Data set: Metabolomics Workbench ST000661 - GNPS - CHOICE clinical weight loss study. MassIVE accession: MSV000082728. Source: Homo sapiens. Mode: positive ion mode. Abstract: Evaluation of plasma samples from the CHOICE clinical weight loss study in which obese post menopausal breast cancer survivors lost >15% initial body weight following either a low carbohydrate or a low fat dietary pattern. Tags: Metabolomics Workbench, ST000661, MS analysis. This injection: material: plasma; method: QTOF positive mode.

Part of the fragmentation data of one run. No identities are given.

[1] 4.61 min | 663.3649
large [> 15 %]:
663.3629
small [≤ 15 %]:
605.3062, 59.0646, 605.3218, 427.0081, 603.3503

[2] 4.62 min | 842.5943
large [> 15 %]:
842.5864
small [≤ 15 %]:
184.0736, 824.5743, 824.6130, 738.4400, 269.2280, 648.4908, 227.2027, 125.0029

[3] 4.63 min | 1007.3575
large [> 15 %]:
1007.3577, 895.2332, 951.2950
small [≤ 15 %]:
479.0808, 948.3304, 1004.1552

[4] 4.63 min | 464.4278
large [> 15 %]:
447.4043, 464.4251, 419.2997
small [≤ 15 %]:
195.0342, 419.3185, 55.0619, 165.0924, 89.0610

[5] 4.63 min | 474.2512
large [> 15 %]:
418.1619, 417.1602
small [≤ 15 %]:
147.0215, 362.0994, 229.0028, 148.0231, 210.9920, 165.0310, 305.0327, 306.0394, 148.1206, 361.1017, 147.1158, 361.0875, 362.1940, 418.2549, 166.0344, 117.0117

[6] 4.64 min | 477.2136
large [> 15 %]:
417.1591, 335.1776, 361.0986, 279.1124, 271.2066, 223.0518, 305.0372
small [≤ 15 %]:
215.1437, 205.0538, 193.0411, 419.2347, 243.1763, 213.1664, 197.1331, 57.0771, 215.1582, 343.1035, 147.1180

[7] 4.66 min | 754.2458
large [> 15 %]:
754.2426
small [≤ 15 %]:
133.9796, 621.2981, 59.0649, 698.1990, 698.1747, 644.2874, 59.0716

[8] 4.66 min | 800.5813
large [> 15 %]:
800.5738, 782.5674, 184.0734
small [≤ 15 %]:
185.0765, 725.5062, 798.0551, 781.5737, 186.0882, 180.0638

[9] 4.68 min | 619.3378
large [> 15 %]:
431.1427, 509.1935, 147.1119

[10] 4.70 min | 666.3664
large [> 15 %]:
621.3102, 666.3690
small [≤ 15 %]:
509.1843, 565.2452, 453.1226, 433.1541, 335.1765, 223.0514, 271.2057, 279.1149

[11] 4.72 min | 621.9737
large [> 15 %]:
509.1857, 565.2479, 453.1234, 223.0520, 279.1149, 335.1785, 271.2062, 433.1548
small [≤ 15 %]:
566.2540, 510.1889, 397.0603, 215.1435, 377.0925, 241.0616, 205.0421, 244.9986, 454.1297, 321.0280

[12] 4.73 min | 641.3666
large [> 15 %]:
624.3184
small [≤ 15 %]:
512.1946, 568.2562, 511.1909, 623.3193, 567.2552, 455.1261, 510.1895, 456.1285, 337.1794, 280.1179, 272.2115, 223.0514, 336.1821, 225.0564, 224.0557, 281.1219, 454.1288

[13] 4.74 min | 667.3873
large [> 15 %]:
622.3124
small [≤ 15 %]:
510.1895, 566.2526, 621.3099, 665.2712, 509.1824, 279.1141, 433.1537, 626.3086, 223.0481, 398.0641, 453.1279, 454.1154, 454.1340, 336.1819, 280.1199, 434.1631, 622.4677

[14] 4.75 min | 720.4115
large [> 15 %]:
720.4139, 184.0739
small [≤ 15 %]:
621.3143, 100.1141, 660.2523, 702.5443, 660.2831, 718.0253, 452.1588, 185.0771, 644.3321, 367.1073, 677.2673, 340.9863, 326.0891, 453.1088, 392.1433, 391.1244

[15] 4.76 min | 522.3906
large [> 15 %]:
522.3915, 350.3758
small [≤ 15 %]:
368.3936, 448.3724, 184.0736, 504.3758, 479.3488, 350.3988, 429.0843, 445.1196, 142.0255, 504.3425, 55.0562

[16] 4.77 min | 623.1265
large [> 15 %]:
510.1873, 566.2504, 567.2513, 511.1920, 509.1849, 454.1247, 223.0512, 336.1796, 279.1151
small [≤ 15 %]:
453.1206, 272.2102, 335.1772, 565.2487, 434.1617, 433.1549, 455.1227, 280.1186, 271.2043

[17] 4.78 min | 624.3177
large [> 15 %]:
624.3181, 512.1947
small [≤ 15 %]:
568.2563, 511.1912, 567.2495, 510.1883, 280.1180, 456.1333, 455.1284, 223.0513, 622.3566, 454.1274, 337.1840, 435.1589, 225.0575, 281.1279, 224.0569, 336.1772

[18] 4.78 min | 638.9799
large [> 15 %]:
621.3110, 622.3150, 509.1853, 565.2481
small [≤ 15 %]:
453.1233, 335.1794, 223.0524, 566.2559, 279.1134, 271.2059, 510.1858, 215.1442

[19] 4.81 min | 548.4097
large [> 15 %]:
548.4042, 376.3923, 394.4072
small [≤ 15 %]:
530.3958, 513.4194, 257.2086, 428.0111, 474.3720, 427.0005, 376.4223, 155.0103

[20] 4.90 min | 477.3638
large [> 15 %]:
59.0646, 372.9469, 445.3681, 195.0359, 417.1649, 279.1124
small [≤ 15 %]:
335.1884, 84.0820, 417.1912, 217.0170

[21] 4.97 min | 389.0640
large [> 15 %]:
195.0366, 116.9689, 371.0553
small [≤ 15 %]:
389.0646, 134.9789, 152.9893, 329.0124

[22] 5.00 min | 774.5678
large [> 15 %]:
774.5621, 184.0745
small [≤ 15 %]:
756.5706, 715.4418, 591.4544, 625.4219, 496.3472, 756.5070, 125.0008, 757.4481, 756.5458, 715.4097, 714.4102

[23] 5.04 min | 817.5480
large [> 15 %]:
817.5469, 688.3952, 744.4575, 219.1744, 800.5193, 526.2887, 470.2276, 632.3309
small [≤ 15 %]:
163.1118, 364.1860, 179.1068, 576.2702, 346.1739, 713.4875, 697.5214, 195.0374, 582.3544, 638.4440

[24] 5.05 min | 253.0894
large [> 15 %]:
195.0358, 116.9687, 59.0649
small [≤ 15 %]:
253.0911, 134.9793, 152.9898, 88.9396, 114.9542, 92.9333

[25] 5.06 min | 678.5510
large [> 15 %]:
678.5508, 184.0736, 185.0766
small [≤ 15 %]:
186.0783, 187.0818, 125.0000, 660.5411, 676.4199, 127.0051, 474.4753, 675.5372

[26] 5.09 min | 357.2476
large [> 15 %]:
357.2512, 348.2413, 162.9473
small [≤ 15 %]:
236.2463, 118.9254, 222.0175, 180.9561, 150.8649, 79.0540

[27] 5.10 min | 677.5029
large [> 15 %]:
184.0734, 185.0762
small [≤ 15 %]:
186.0771, 659.5381, 124.9991, 86.0987, 675.4037, 675.4254

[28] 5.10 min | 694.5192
large [> 15 %]:
694.5159
small [≤ 15 %]:
579.5330, 492.4774, 474.4651, 664.9817, 654.4117, 448.7831, 184.0714, 624.4069, 692.2946, 185.0787, 346.0141, 662.8908, 419.2428, 280.2740, 236.2361, 256.2659, 280.2601

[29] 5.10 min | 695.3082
large [> 15 %]:
474.4648, 665.4813, 492.4745, 475.4696, 493.4776, 449.2885, 654.4146, 655.4202, 280.2645, 624.4067, 692.8058, 346.0147, 281.2686
small [≤ 15 %]:
448.7860, 603.5087, 665.5129, 636.3911, 625.4014

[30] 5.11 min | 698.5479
large [> 15 %]:
639.4546, 515.4617
small [≤ 15 %]:
514.4586, 638.4493, 146.9818, 475.4709, 493.4762, 696.3345, 696.2921

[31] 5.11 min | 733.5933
large [> 15 %]:
675.5428, 184.0729, 733.5914
small [≤ 15 %]:
515.4550, 639.4384, 698.5447, 673.3954, 515.4816, 475.4923, 414.3098

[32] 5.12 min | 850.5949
large [> 15 %]:
850.5999, 832.5817, 184.0744
small [≤ 15 %]:
697.5166, 832.6232, 802.4855, 791.5223, 773.5015, 773.5289, 444.2149

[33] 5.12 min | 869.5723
large [> 15 %]:
675.5423, 184.0734, 869.5734

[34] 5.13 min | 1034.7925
large [> 15 %]:
697.5247, 1034.7947
small [≤ 15 %]:
638.4470, 638.4696, 1031.7642, 514.4746, 514.4500, 1032.9781, 1031.7980, 697.5768

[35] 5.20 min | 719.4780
large [> 15 %]:
184.0731, 719.4779, 219.1733
small [≤ 15 %]:
702.4401, 702.4600, 717.2686, 124.9988, 496.2714, 616.4005, 683.5457

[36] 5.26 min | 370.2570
large [> 15 %]:
370.2589, 162.9452, 361.2532
small [≤ 15 %]:
262.2520, 222.0202, 294.2134, 184.0692, 355.2534, 86.1058, 118.9197, 59.0747, 252.1500

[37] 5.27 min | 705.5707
large [> 15 %]:
705.5712, 184.0751
small [≤ 15 %]:
186.0786, 185.0759, 187.0814, 688.3845, 127.0104, 703.3168, 125.0023, 219.1749, 632.3139

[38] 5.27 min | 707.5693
large [> 15 %]:
707.5696, 648.4976, 524.5027
small [≤ 15 %]:
500.4767, 494.4965, 184.0748, 86.1019, 680.4419, 677.9971, 494.5237, 705.3522

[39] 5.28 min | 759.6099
large [> 15 %]:
701.5599, 184.0735, 759.6136
small [≤ 15 %]:
699.3360, 701.6329, 683.5514

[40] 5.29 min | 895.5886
large [> 15 %]:
701.5602, 184.0737
small [≤ 15 %]:
895.5927, 683.5531

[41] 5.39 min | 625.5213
large [> 15 %]:
625.5173
small [≤ 15 %]:
339.2862, 195.0363, 237.0798, 393.3033, 137.1357, 135.1188, 265.2505, 195.0758, 185.1625, 131.0846, 149.0469, 116.9734, 69.0714, 269.2255, 117.0697, 109.1016, 55.0575

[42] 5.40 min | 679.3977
large [> 15 %]:
184.0733, 59.0634, 621.3394, 185.0790, 186.0770
small [≤ 15 %]:
59.0762, 250.9851

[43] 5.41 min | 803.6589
large [> 15 %]:
803.6586, 184.0729, 744.4639
small [≤ 15 %]:
620.4742, 743.4653, 800.9796, 185.0776, 706.5356, 598.4778, 801.1346, 785.5737, 598.5026

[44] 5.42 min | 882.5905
large [> 15 %]:
882.5873, 823.5775
small [≤ 15 %]:
824.5765, 184.0728, 822.5311, 699.5720, 699.5971, 822.4877, 822.5646, 800.4998, 800.5357, 711.5481, 690.5604, 689.5710

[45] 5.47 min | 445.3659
large [> 15 %]:
445.3650, 307.2941, 139.0754, 163.1443, 277.2090, 428.3867, 417.3842
small [≤ 15 %]:
217.1217, 427.3611, 289.2947, 111.1187, 165.0950, 159.1218, 417.3684, 97.1056, 341.0087, 149.1314

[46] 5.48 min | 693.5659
large [> 15 %]:
693.5688, 184.0739, 186.0790
small [≤ 15 %]:
185.0749, 184.0874, 187.0835

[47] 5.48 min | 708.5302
large [> 15 %]:
708.5353
small [≤ 15 %]:
488.4843, 506.4910, 678.9980, 184.0736, 668.4224, 280.2608, 455.8051, 506.5189, 668.4435, 250.2540, 638.4223, 525.5002, 455.7873, 418.2060, 264.2668, 184.0893

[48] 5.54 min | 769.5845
large [> 15 %]:
769.5834, 184.0738
small [≤ 15 %]:
586.5161, 710.4246, 710.5072, 711.5446, 709.4232, 124.9991, 767.1550

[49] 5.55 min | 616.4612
large [> 15 %]:
616.4673, 557.3961
small [≤ 15 %]:
557.4207, 104.1077

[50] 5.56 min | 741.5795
large [> 15 %]:
682.4793, 558.4882
small [≤ 15 %]:
184.0737

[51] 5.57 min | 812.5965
large [> 15 %]:
754.5364, 184.0735
small [≤ 15 %]:
752.5146, 794.6127, 502.3327, 693.4487, 752.1743, 809.9766, 618.4777, 752.5598, 86.1005, 754.6053, 753.4472, 714.5200, 598.1809, 569.4482, 450.2982, 753.4960

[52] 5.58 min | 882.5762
large [> 15 %]:
785.5369, 184.0729, 664.3237, 558.5283, 446.1834, 688.5259, 219.1688, 824.5869, 823.5138, 823.5786, 822.4697, 819.5333, 699.4910, 790.5704, 446.1974
small [≤ 15 %]:
317.1372, 185.0869

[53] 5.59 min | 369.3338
large [> 15 %]:
267.2707, 95.0835, 85.0667, 57.0730, 67.0575, 57.0814
small [≤ 15 %]:
123.1169

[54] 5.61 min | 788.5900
large [> 15 %]:
730.5389, 184.0738
small [≤ 15 %]:
594.4902, 729.4670, 221.1836, 749.5839, 728.2305, 569.4515

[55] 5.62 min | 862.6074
large [> 15 %]:
804.5545, 862.6144
small [≤ 15 %]:
184.0735, 520.5075, 844.6178, 538.5162, 264.2693, 682.5504, 802.5054, 801.9922, 802.5673, 767.4622, 845.5400, 679.5005, 585.5240, 643.4789

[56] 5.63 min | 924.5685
large [> 15 %]:
730.5356, 924.5671
small [≤ 15 %]:
184.0737

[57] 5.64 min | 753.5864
large [> 15 %]:
753.5847, 184.0738, 694.4505
small [≤ 15 %]:
570.4579, 554.5056, 569.4522, 548.4785, 693.4670, 678.4799, 146.9801, 125.0000, 735.5839, 86.0960, 569.4865

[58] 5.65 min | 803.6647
large [> 15 %]:
219.1748, 220.1781, 786.5315, 221.1806
small [≤ 15 %]:
744.4651, 620.4708, 730.4696, 801.0042, 184.0727, 203.1424, 204.1462, 785.5323

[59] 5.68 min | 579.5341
large [> 15 %]:
579.5314
small [≤ 15 %]:
95.0860, 57.0719, 253.2589, 85.1025

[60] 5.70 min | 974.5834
large [> 15 %]:
780.5537, 974.5845
small [≤ 15 %]:
184.0728, 781.6121
